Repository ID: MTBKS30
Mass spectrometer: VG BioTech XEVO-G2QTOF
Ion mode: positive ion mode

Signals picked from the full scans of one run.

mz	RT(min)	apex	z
91.503	9.31	2.9e2	-
147.929	9.31	2.1e2	-
284.908	9.31	1.5e2	-
520.339	9.31	2.8e2	-
521.345	9.31	1.6e2	-
139.986	9.32	3.7e2	-
188.957	9.32	1.9e2	-
160.097	9.32	1.4e2	-
195.989	9.32	1.3e2	-
520.361	9.32	1.1e2	-
142.128	9.32	2.1e2	-
160.984	9.32	1.2e2	-
102.035	9.32	1.6e2	-
113.016	9.35	3.2e2	-
171.147	9.35	1.8e2	-
224.165	9.35	1.8e2	-
156.990	9.35	1.6e2	-
94.044	9.35	1.5e2	-
186.957	9.35	1.3e2	-
449.108	9.35	1.4e2	-
163.038	9.36	2.9e2	-
165.984	9.36	1.6e2	-
110.021	9.36	1.4e2	-
267.174	9.36	1.2e2	-
283.227	9.36	1.1e2	-
101.070	9.36	1.8e2	-
176.091	9.36	1.5e2	-
141.982	9.36	2.8e2	-
223.993	9.36	1.6e2	-
224.160	9.37	2.0e2	-
148.060	9.37	2.5e2	-
186.976	9.38	2.0e2	-
110.018	9.38	2.8e2	-
140.995	9.38	2.0e2	-
281.245	9.38	1.9e2	-
163.041	9.38	1.9e2	-
131.528	9.39	1.6e2	-
158.963	9.40	2.8e2	-
255.232	9.40	1.9e2	-
142.118	9.40	1.6e2	-
256.920	9.40	1.3e2	3
99.512	9.40	1.1e2	-
128.107	9.41	1.4e2	-
140.998	9.41	1.4e2	-
165.982	9.41	1.4e2	-
142.990	9.41	1.3e2	-
147.929	9.41	1.3e2	-
284.912	9.42	1.6e2	-
94.045	9.42	1.5e2	-
101.069	9.42	1.2e2	-
449.115	9.42	1.4e2	-
99.077	9.42	1.2e2	-
279.231	9.42	2.0e2	-
153.126	9.42	1.6e2	-
223.988	9.43	1.9e2	-
158.961	9.43	3.0e2	-
449.097	9.43	2.4e2	-
102.034	9.43	1.6e2	-
188.956	9.43	1.4e2	-
148.060	9.43	1.3e2	-
128.102	9.43	1.1e2	-
171.147	9.44	1.1e2	-
156.986	9.44	1.6e2	-
163.038	9.44	3.4e2	-
131.536	9.44	1.7e2	-
227.199	9.45	1.3e2	-
174.957	9.45	1.1e2	-
132.532	9.45	1.1e2	-
156.990	9.46	2.0e2	-
355.096	9.46	1.0e2	-
110.020	9.46	2.6e2	-
381.083	9.46	1.0e2	-
101.071	9.47	1.5e2	-
188.960	9.47	1.6e2	-
141.983	9.48	2.3e2	-
186.976	9.48	1.7e2	-
449.109	9.48	1.5e2	-
160.983	9.48	1.2e2	-
131.532	9.48	2.1e2	-
114.015	9.48	1.7e2	-
449.100	9.48	1.3e2	-
128.108	9.48	1.5e2	-
195.993	9.48	1.2e2	-
311.260	9.49	1.7e2	-
94.046	9.50	1.2e2	-
153.131	9.50	1.1e2	-
186.980	9.52	3.6e2	-
190.956	9.52	1.9e2	-
149.935	9.52	1.1e2	-
281.245	9.53	2.3e2	-
85.076	9.53	1.4e2	-
158.963	9.53	2.3e2	-
140.995	9.54	2.4e2	-
160.094	9.54	1.6e2	-
223.984	9.54	1.6e2	-
284.913	9.54	1.2e2	-
113.019	9.54	2.0e2	-
112.516	9.54	1.9e2	-
114.017	9.54	1.4e2	-
188.955	9.54	1.3e2	-
281.251	9.55	1.7e2	-
115.962	9.55	1.5e2	-
255.231	9.56	2.3e2	-
141.980	9.56	1.2e2	-
148.060	9.56	2.1e2	-
284.908	9.56	1.6e2	-
99.513	9.56	1.3e2	-
130.049	9.56	1.9e2	-
163.044	9.56	1.5e2	-
94.045	9.57	2.1e2	-
147.931	9.57	1.9e2	-
141.985	9.58	1.4e2	-
176.091	9.58	1.1e2	-
142.992	9.59	1.2e2	-
227.201	9.59	1.1e2	-
190.953	9.59	1.0e2	-
112.519	9.60	3.7e2	-
223.988	9.60	2.2e2	-
355.415	9.60	2.0e2	-
128.106	9.60	1.8e2	-
354.399	9.60	1.6e2	-
156.992	9.60	1.6e2	-
311.256	9.60	1.1e2	-
279.235	9.60	2.0e2	-
148.064	9.60	1.6e2	-
141.981	9.61	2.3e2	-
94.048	9.61	1.1e2	-
112.517	9.62	1.9e2	-
158.961	9.62	1.6e2	-
281.253	9.62	1.6e2	-
165.985	9.62	1.2e2	-
281.248	9.62	2.6e2	-
188.958	9.62	1.6e2	-
99.512	9.62	1.6e2	-
190.958	9.62	1.6e2	-
131.533	9.63	2.6e2	-
91.505	9.63	2.5e2	-
153.127	9.63	1.2e2	-
311.262	9.63	1.2e2	-
195.995	9.63	1.1e2	-
102.034	9.63	2.1e2	-
110.021	9.63	1.9e2	-
127.042	9.63	1.2e2	-
151.034	9.63	1.1e2	-
354.415	9.64	2.3e2	-
355.100	9.64	1.6e2	-
140.996	9.64	2.2e2	-
171.146	9.64	1.4e2	-
186.956	9.64	1.2e2	-
141.986	9.64	2.0e2	-
281.244	9.64	1.2e2	-
224.165	9.65	3.1e2	-
255.233	9.65	2.8e2	-
94.044	9.66	1.8e2	-
101.071	9.66	1.2e2	-
160.101	9.66	1.0e2	-
176.090	9.66	1.4e2	-
114.017	9.66	1.4e2	-
115.965	9.66	1.3e2	-
188.955	9.66	1.0e2	-
91.502	9.67	2.5e2	-
130.047	9.67	2.0e2	-
89.008	9.67	1.3e2	-
110.019	9.70	3.5e2	-
148.059	9.70	2.4e2	-
99.079	9.70	1.2e2	-
140.993	9.70	2.4e2	-
90.500	9.70	1.8e2	-
279.234	9.70	1.8e2	-
141.986	9.72	2.2e2	-
354.411	9.72	1.5e2	-
195.994	9.72	1.5e2	-
284.903	9.72	1.1e2	-
85.075	9.72	1.1e2	-
128.110	9.72	1.0e2	-
171.147	9.72	1.1e2	-
381.074	9.73	1.8e2	-
130.049	9.73	1.7e2	-
449.110	9.73	1.2e2	-
156.987	9.74	1.2e2	-
143.955	9.74	1.2e2	-
112.517	9.74	3.5e2	-
182.961	9.74	1.5e2	-
142.989	9.74	1.0e2	-
188.955	9.74	1.2e2	-
251.141	9.75	1.6e2	-
223.997	9.75	1.4e2	-
160.096	9.75	1.3e2	-
140.996	9.75	2.2e2	-
297.238	9.75	1.2e2	-
158.960	9.76	2.6e2	-
113.013	9.76	1.2e2	-
176.091	9.76	1.0e2	-
111.518	9.76	3.5e2	-
94.046	9.76	2.1e2	-
110.019	9.76	2.0e2	-
163.038	9.76	3.5e2	-
188.963	9.76	1.0e2	-
255.234	9.77	2.7e2	-
188.983	9.77	1.2e2	-
113.017	9.77	3.3e2	-
256.913	9.77	1.4e2	-
151.034	9.77	1.4e2	-
91.505	9.78	2.6e2	-
156.992	9.78	2.1e2	-
279.233	9.78	2.0e2	-
160.098	9.78	1.8e2	-
128.107	9.78	1.2e2	-
256.236	9.78	1.2e2	-
130.048	9.78	2.0e2	-
182.959	9.78	1.2e2	-
277.178	9.78	1.0e2	-
112.520	9.79	3.0e2	-
182.963	9.79	1.7e2	-
149.933	9.79	1.0e2	-
110.020	9.80	2.7e2	-
284.913	9.80	1.8e2	-
99.514	9.80	1.1e2	-
283.265	9.80	1.6e2	-
140.990	9.80	1.2e2	-
141.984	9.81	2.2e2	-
190.958	9.81	1.8e2	-
449.103	9.81	1.0e2	-
111.518	9.81	2.4e2	-
141.000	9.82	1.8e2	-
114.014	9.82	1.4e2	-
141.979	9.82	1.2e2	-
114.017	9.83	1.0e2	-
182.965	9.83	1.3e2	-
281.245	9.83	1.4e2	-
283.255	9.83	1.3e2	-
496.355	9.83	1.2e2	-
154.966	9.83	1.1e2	-
158.965	9.83	1.0e2	-
163.039	9.84	2.9e2	-
140.994	9.84	1.7e2	-
279.238	9.84	1.2e2	-
496.338	9.84	2.8e2	-
160.984	9.84	1.2e2	-
255.226	9.85	2.5e2	-
284.914	9.85	1.7e2	-
223.995	9.87	2.2e2	-
153.128	9.87	1.3e2	-
284.907	9.88	1.6e2	-
355.102	9.88	1.4e2	-
94.043	9.88	1.3e2	-
281.249	9.88	2.1e2	-
91.505	9.88	3.5e2	-
113.017	9.88	3.2e2	-
99.511	9.89	1.2e2	-
355.097	9.89	1.5e2	-
449.106	9.89	1.5e2	-
110.022	9.89	1.2e2	-
188.956	9.89	1.1e2	-
163.041	9.90	3.6e2	-
224.165	9.90	2.8e2	-
158.960	9.90	1.5e2	-
449.118	9.90	1.1e2	-
354.411	9.90	1.0e2	-
223.992	9.90	2.3e2	-
176.093	9.90	1.0e2	-
131.534	9.91	2.0e2	-
381.086	9.91	1.4e2	-
255.235	9.91	2.8e2	-
283.259	9.91	2.1e2	-
224.160	9.91	1.7e2	-
141.981	9.91	1.6e2	-
182.959	9.91	1.4e2	-
149.930	9.91	1.2e2	-
279.231	9.92	2.0e2	-
449.118	9.92	1.1e2	-
147.930	9.92	1.5e2	-
101.070	9.92	1.3e2	-
115.963	9.92	1.1e2	-
297.246	9.93	1.0e2	-
156.990	9.93	2.0e2	-
188.955	9.93	1.6e2	-
283.267	9.93	1.6e2	-
94.046	9.93	1.4e2	-
102.033	9.93	1.4e2	-
163.038	9.94	2.6e2	-
281.250	9.94	1.8e2	-
148.060	9.94	1.7e2	-
284.910	9.94	1.3e2	-
185.991	9.94	1.1e2	-
195.993	9.95	1.3e2	-
153.133	9.95	1.0e2	-
140.998	9.96	1.7e2	-
114.017	9.96	1.8e2	-
255.240	9.96	1.6e2	-
190.957	9.96	1.5e2	-
147.932	9.97	1.8e2	-
335.196	9.97	1.6e2	-
381.087	9.97	1.1e2	-
160.982	9.97	1.7e2	-
148.065	9.97	1.4e2	-
342.300	9.97	1.0e2	-
284.915	9.98	1.8e2	-
158.965	9.98	1.2e2	-
101.071	9.98	1.0e2	-
283.264	9.98	1.5e2	-
94.042	9.98	1.4e2	-
297.230	9.98	1.0e2	-
224.163	9.99	3.1e2	-
113.015	9.99	2.9e2	-
109.521	9.99	1.2e2	-
297.243	9.99	1.1e2	-
149.026	9.99	1.1e2	-
110.019	9.99	2.1e2	-
195.997	9.99	1.2e2	-
112.520	10.00	2.4e2	-
169.087	10.00	1.1e2	-
223.988	10.00	3.4e2	-
130.049	10.01	2.0e2	-
186.985	10.01	2.8e2	-
148.061	10.01	1.4e2	-
149.930	10.01	1.2e2	-
131.534	10.01	2.7e2	-
94.046	10.02	1.9e2	-
182.959	10.02	1.6e2	-
101.071	10.02	1.2e2	-
110.022	10.04	1.9e2	-
102.034	10.04	1.9e2	-
115.966	10.04	1.3e2	-
160.983	10.04	1.2e2	-
91.503	10.05	3.1e2	-
255.230	10.05	2.3e2	-
284.904	10.05	1.3e2	-
85.076	10.05	1.1e2	-
284.910	10.06	2.0e2	-
156.989	10.06	1.9e2	-
132.530	10.06	1.6e2	-
91.008	10.06	1.1e2	-
141.983	10.07	2.2e2	-
176.089	10.07	1.0e2	-
148.060	10.07	2.2e2	-
153.957	10.07	1.3e2	-
297.079	10.07	1.2e2	-
223.990	10.07	2.9e2	-
114.018	10.07	1.7e2	-
128.107	10.07	1.2e2	-
140.993	10.08	2.5e2	-
255.233	10.08	2.4e2	-
101.070	10.08	1.9e2	-
156.993	10.08	1.5e2	-
158.962	10.09	1.5e2	-
224.165	10.09	2.7e2	-
256.917	10.09	1.5e2	-
141.979	10.09	1.4e2	-
279.166	10.09	3.1e2	-
163.043	10.09	1.9e2	-
381.083	10.09	1.5e2	-
317.119	10.10	2.0e2	-
188.956	10.10	1.4e2	-
449.112	10.10	1.4e2	-
151.035	10.10	1.2e2	-
148.064	10.10	1.3e2	-
176.094	10.10	1.2e2	-
91.502	10.11	3.6e2	-
281.247	10.11	2.0e2	-
255.229	10.11	1.4e2	-
85.076	10.11	1.4e2	-
142.990	10.11	1.0e2	-
279.161	10.11	3.3e2	-
130.053	10.11	1.9e2	-
182.967	10.11	1.6e2	-
147.933	10.11	1.4e2	-
156.988	10.12	1.8e2	-
110.021	10.12	1.7e2	-
160.099	10.12	1.5e2	-
284.907	10.12	1.4e2	-
205.088	10.12	1.5e2	-
171.145	10.12	1.5e2	-
132.533	10.12	1.1e2	-
224.161	10.13	2.5e2	-
113.017	10.13	3.6e2	-
156.991	10.13	1.8e2	-
241.214	10.13	1.3e2	-
148.060	10.14	1.7e2	-
91.008	10.14	1.2e2	-
284.922	10.15	1.0e2	-
160.097	10.15	2.2e2	-
317.114	10.15	1.7e2	-
223.990	10.15	2.5e2	-
141.980	10.15	1.7e2	-
182.963	10.15	1.4e2	-
143.128	10.15	1.2e2	-
255.229	10.16	1.7e2	-
140.995	10.16	2.4e2	-
85.076	10.16	1.6e2	-
190.953	10.16	1.3e2	-
147.930	10.17	1.1e2	-
141.983	10.17	2.2e2	-
178.986	10.17	1.2e2	-
94.045	10.18	3.1e2	-
143.125	10.18	1.8e2	-
355.109	10.18	1.1e2	-
114.017	10.19	1.5e2	-
188.960	10.19	1.3e2	-
151.037	10.22	1.4e2	-
